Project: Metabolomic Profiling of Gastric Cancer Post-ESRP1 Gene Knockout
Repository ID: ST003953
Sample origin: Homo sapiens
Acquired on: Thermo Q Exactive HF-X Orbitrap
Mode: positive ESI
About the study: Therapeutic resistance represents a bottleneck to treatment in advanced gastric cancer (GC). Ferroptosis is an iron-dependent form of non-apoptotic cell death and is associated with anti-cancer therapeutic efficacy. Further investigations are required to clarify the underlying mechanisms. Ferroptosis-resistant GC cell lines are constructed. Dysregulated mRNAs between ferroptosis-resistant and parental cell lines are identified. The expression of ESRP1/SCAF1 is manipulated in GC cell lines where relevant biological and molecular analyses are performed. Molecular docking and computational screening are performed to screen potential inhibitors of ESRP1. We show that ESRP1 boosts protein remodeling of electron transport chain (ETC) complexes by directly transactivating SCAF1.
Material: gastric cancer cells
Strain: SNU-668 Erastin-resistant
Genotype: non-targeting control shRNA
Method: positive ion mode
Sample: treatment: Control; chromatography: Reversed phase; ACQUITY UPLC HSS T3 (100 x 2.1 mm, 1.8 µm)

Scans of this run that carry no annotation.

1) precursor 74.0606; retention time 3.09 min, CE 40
56.0500	4
56.9655	1
57.0340	4
62.0242	18
62.5248	4
63.0232	2
71.0296	52
71.5301	9
72.0284	7
74.0605	100

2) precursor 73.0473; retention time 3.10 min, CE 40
55.0548	34
56.0499	5
57.0339	3
61.0109	9
62.0243	41
62.5248	5
62.9903	3
71.0296	100
71.5302	19
73.0472	53

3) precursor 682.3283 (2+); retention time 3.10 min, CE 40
129.1022	81
130.1060	5
167.0821	6
171.1122	9
181.0981	9
255.3954	4
355.2353	7
682.3304	100
1009.4205	14
1010.4221	6
1122.4926	7

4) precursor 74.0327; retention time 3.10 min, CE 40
56.0501	6
56.9653	3
57.0338	8
62.0243	36
62.5250	5
63.0230	4
71.0296	100
71.5303	17
72.0284	13

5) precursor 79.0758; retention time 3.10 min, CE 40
51.0239	11
51.5518	6
53.0028	21
53.0392	100
56.9653	18
61.0112	19
63.9983	39
74.4080	6
77.0388	22

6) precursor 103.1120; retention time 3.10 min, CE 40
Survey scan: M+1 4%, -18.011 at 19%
53.0392	4
56.9656	4
58.0658	11
60.0816	10
61.0854	3
62.0243	32
62.9900	4
71.0295	100
77.0393	8
80.0357	6
82.0140	22
84.9601	9
95.0493	9
100.0245	27

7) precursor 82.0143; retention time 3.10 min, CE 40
55.0548	13
62.0243	54
71.0295	100
80.0346	3
82.0141	13

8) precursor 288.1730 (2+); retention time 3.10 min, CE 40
70.0291	15
70.0653	27
72.0809	43
78.7949	10
80.1269	16
84.0444	19
84.0810	83
86.0967	100
88.0396	64
100.2172	12
105.7130	12
129.1018	97
132.1013	45
144.0660	18
189.0872	16
261.2415	12
359.2628	16

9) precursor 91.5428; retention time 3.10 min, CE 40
56.9654	8
62.0242	9
65.0391	28
66.0221	5
71.0295	15
72.9375	14
73.0471	100
74.0470	8
82.0142	29

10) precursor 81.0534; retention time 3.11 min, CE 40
53.0027	6
53.0392	23
56.9652	17
62.0243	3
65.0390	3
66.0467	3
71.0295	7
79.0546	87
81.0531	100

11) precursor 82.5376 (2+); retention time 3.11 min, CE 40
55.0548	17
62.0243	53
62.5250	9
63.0230	6
71.0296	100
71.5302	19
72.0283	15
80.0348	4
82.5373	2
100.0245	11

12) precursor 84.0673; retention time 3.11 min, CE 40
53.0029	4
55.0547	2
56.0502	7
56.0583	5
56.9654	3
63.0230	44
67.0548	2
72.0282	100
81.0337	4

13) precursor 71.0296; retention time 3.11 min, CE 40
53.0028	11
55.0547	66
56.0503	5
57.0578	17
62.0244	37
62.5248	8
71.0296	100

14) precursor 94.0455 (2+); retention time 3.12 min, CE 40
62.0243	48
62.5249	8
63.0230	5
67.0547	2
71.0295	100
71.5301	19
72.0282	13
80.0348	4
82.0141	8
82.5377	2
100.0245	7

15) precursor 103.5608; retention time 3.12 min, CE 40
53.0241	4
58.0658	18
60.0815	12
62.0243	41
62.9902	8
71.0295	100
72.0284	18
77.0383	7
82.0141	32
84.9605	11
95.0499	10
100.0242	38
101.0244	5

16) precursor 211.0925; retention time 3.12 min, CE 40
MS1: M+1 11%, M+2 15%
68.9823	79
70.0659	76
86.9926	82
105.0034	44
110.0080	65
128.0190	100
147.0507	83
165.0662	39
181.2006	29
194.1186	40

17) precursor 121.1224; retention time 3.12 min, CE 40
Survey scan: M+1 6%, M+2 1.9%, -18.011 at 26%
56.9550	48
65.0388	51
91.0556	78
93.0705	77
104.0582	100
105.0708	56
107.0273	70
107.0744	59

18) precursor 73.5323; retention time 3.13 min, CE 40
50.5171	3
55.0548	29
56.0501	6
56.0584	3
57.0342	3
61.0108	11
62.0243	48
62.5250	4
62.9901	2
63.0233	2
71.0295	100
71.5299	18
72.0284	11

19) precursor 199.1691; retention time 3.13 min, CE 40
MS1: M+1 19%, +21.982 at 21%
118.0652	10
119.0729	10
154.0415	100
154.0636	3

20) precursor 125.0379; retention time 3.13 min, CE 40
80.0508	5
80.0620	5
84.0116	9
84.9601	100
97.0959	5
102.0219	21
102.9699	5
106.0733	20
107.0792	15
108.0443	8
108.0841	5

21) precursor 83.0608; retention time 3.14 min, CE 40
55.0548	18
62.0243	52
63.0231	9
71.0296	100
72.0283	18
80.0349	4

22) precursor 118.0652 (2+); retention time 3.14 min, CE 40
55.0549	3
58.0655	10
58.9535	3
59.0736	12
72.0811	23
83.7750	2
91.0545	76
99.9799	2
101.9906	2
104.0508	3
118.0653	100
165.0974	2

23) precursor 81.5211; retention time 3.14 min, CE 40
53.0393	2
62.0243	49
71.0295	100
79.0546	10

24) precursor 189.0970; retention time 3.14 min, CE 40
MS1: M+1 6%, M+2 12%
58.9958	2
68.9826	53
69.9836	6
86.0970	4
86.9931	100
87.9939	13
101.0420	3
105.0034	84
106.0041	10
119.0686	3
123.0139	5
129.0199	2
129.0404	3
147.0487	32
148.0516	6
165.0596	6

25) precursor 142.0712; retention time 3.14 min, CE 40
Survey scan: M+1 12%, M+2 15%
51.9045	8
55.0548	9
56.9428	64
58.9985	52
59.9990	11
60.9512	18
72.9373	19
77.0083	11
82.0145	22
93.9783	9
97.9693	12
100.0244	33
101.9773	13
113.9638	100
117.0394	29
118.0367	11
119.9873	33
131.9741	15
135.0493	9
137.9975	15

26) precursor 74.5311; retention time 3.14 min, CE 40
56.0500	38
56.0581	13
56.9652	21
57.0341	55
58.0291	21
62.5246	27
62.9901	10
63.0232	48
71.0294	24
71.5303	100
72.0281	88

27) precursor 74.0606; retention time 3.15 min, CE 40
56.0501	4
56.9653	2
57.0341	3
62.0244	24
62.5252	3
63.0232	3
71.0296	60
71.5302	11
72.0283	10
74.0605	100

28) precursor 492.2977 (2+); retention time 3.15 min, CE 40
70.0656	56
72.0812	45
84.0811	49
86.0968	9
129.1021	34
143.1178	5
147.1140	6
185.0930	11
187.1454	6
244.1640	18
492.2983	100
584.6285	6
717.1339	6

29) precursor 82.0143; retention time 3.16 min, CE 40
55.0548	12
62.0243	53
71.0296	100
80.0349	3
82.0142	13

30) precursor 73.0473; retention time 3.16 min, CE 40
55.0185	2
55.0548	31
56.0499	4
56.0583	2
61.0109	11
62.0243	41
62.5249	4
62.9901	4
71.0296	100
71.5303	14
73.0473	52

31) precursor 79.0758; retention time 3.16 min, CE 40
51.0240	6
53.0030	22
53.0391	100
56.9654	17
61.0113	16
63.9980	35
77.0389	13

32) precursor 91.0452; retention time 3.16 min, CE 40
56.9652	45
59.0499	3
65.0389	18
66.0212	4
70.0131	5
71.0294	10
72.9373	12
73.0472	100
74.0470	6
79.0186	6
80.0373	4
82.0140	21

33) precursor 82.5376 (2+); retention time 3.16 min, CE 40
55.0548	17
62.0243	52
62.5249	8
63.0230	7
71.0295	100
71.5301	19
72.0282	12
80.0348	4
100.0245	12

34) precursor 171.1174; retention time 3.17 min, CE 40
68.9826	20
69.9834	50
70.9801	51
82.0143	6
83.0153	14
84.0117	16
86.9929	33
87.9939	74
88.9904	69
100.0245	5
101.0255	11
102.0222	11
105.0034	27
106.0043	58
107.0007	52
109.1011	4
110.0085	4
111.0099	18
112.0059	19
124.0149	5
124.1059	17
125.1121	100
126.1141	9
128.0187	10
129.0203	40
130.0168	40
148.0519	17
149.0480	13

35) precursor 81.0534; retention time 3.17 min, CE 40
53.0029	5
53.0392	20
54.0424	4
55.0548	3
56.9654	16
62.0244	3
65.0393	3
66.0471	2
71.0295	11
79.0546	80
81.0532	100

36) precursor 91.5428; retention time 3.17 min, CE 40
56.9652	7
58.9989	5
62.0244	7
65.0390	26
66.0213	5
71.0295	14
72.9376	11
73.0472	100
74.0473	5
82.0144	23
84.0122	5

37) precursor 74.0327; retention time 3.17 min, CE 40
50.5169	2
56.0501	6
57.0342	8
58.0291	3
62.0244	38
62.5251	6
63.0231	6
71.0296	100
71.5302	18
72.0284	15

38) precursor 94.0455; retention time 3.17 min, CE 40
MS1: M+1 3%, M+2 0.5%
62.0243	48
63.0230	6
67.0547	2
71.0295	100
72.0282	13
80.0346	4
82.0141	9

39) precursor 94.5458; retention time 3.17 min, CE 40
62.0243	48
63.0229	8
67.0546	3
71.0296	100
72.0283	19
80.0348	4
82.0141	8

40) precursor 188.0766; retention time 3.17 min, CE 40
68.9826	56
82.0144	3
86.9930	100
105.0035	76
110.0098	4
118.0650	30
119.0693	2
123.0143	5
128.0190	13
129.0396	3
142.0652	2
143.0735	6
144.0801	16
146.0337	3
146.0596	68
147.0492	40
165.0616	8
170.0616	7

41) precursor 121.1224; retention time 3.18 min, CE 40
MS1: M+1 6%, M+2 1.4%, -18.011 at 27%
65.0391	75
91.0546	66
93.0702	59
94.0741	37
103.0536	36
104.0577	100
105.0699	41
107.0731	29

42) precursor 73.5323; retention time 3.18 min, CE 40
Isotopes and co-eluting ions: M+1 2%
55.0548	26
56.0501	5
56.0581	2
57.0342	2
61.0111	10
62.0243	40
62.5248	5
62.9904	3
63.0232	4
71.0296	100
71.5301	18
72.0283	10

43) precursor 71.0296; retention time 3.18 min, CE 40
53.0027	8
53.0987	4
55.0548	54
57.0579	12
62.0243	39
62.5250	7
63.0231	4
71.0295	100

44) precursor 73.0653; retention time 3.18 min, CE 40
55.0547	30
56.0499	4
57.0340	4
61.0110	9
62.0243	36
62.5251	6
62.9904	3
71.0295	100
71.5299	12
73.0652	15

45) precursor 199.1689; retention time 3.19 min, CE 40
118.0652	10
119.0730	10
154.0415	100

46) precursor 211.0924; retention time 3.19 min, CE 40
68.9826	79
70.0655	62
82.0137	43
86.9934	89
105.0033	70
110.0096	45
128.0190	91
147.0500	100

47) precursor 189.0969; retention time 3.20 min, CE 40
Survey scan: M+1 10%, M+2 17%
58.9956	9
68.9826	53
69.0705	6
69.9833	8
86.0966	10
86.9930	100
87.9940	13
101.0423	10
105.0034	74
106.0044	9
123.0135	5
129.0400	3
147.0485	30
148.0513	5
165.0617	6
173.0622	6

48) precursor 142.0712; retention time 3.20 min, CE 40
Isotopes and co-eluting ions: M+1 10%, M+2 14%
55.9350	11
56.9426	73
58.0658	16
58.9983	62
60.9508	21
72.9372	33
74.9531	14
77.0086	16
82.0145	30
90.9481	13
97.9691	16
99.0293	12
100.0241	47
113.8930	12
113.9636	100
117.0387	34
119.9874	37
131.9741	13
137.9982	12

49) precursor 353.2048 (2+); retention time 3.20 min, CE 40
69.0705	22
70.0655	32
86.0968	82
87.0553	8
96.0806	14
110.0589	11
114.0917	25
115.0867	13
120.0809	100
155.0826	11
166.0859	42
167.0880	7
172.1089	16
177.1019	7
183.1235	8
206.1160	13
223.1043	15
223.1483	9
224.1288	28
227.1751	12
241.1523	12
299.1846	8
318.2164	10
330.2036	13
336.2268	89
353.2050	57
389.7217	7
592.3209	9

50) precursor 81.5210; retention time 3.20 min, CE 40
53.0393	2
62.0243	50
71.0296	100
79.0546	9

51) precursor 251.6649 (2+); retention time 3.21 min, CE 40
80.1173	6
84.0454	8
84.0812	75
85.0857	5
86.0967	100
98.9848	31
100.2895	5
105.0334	9
117.0712	6
120.0575	57
129.1019	64
148.0607	7
152.0470	31
163.0749	15
178.0996	11
190.9459	8
208.9548	35
209.9552	12
210.9522	14
389.2369	29
390.2353	10
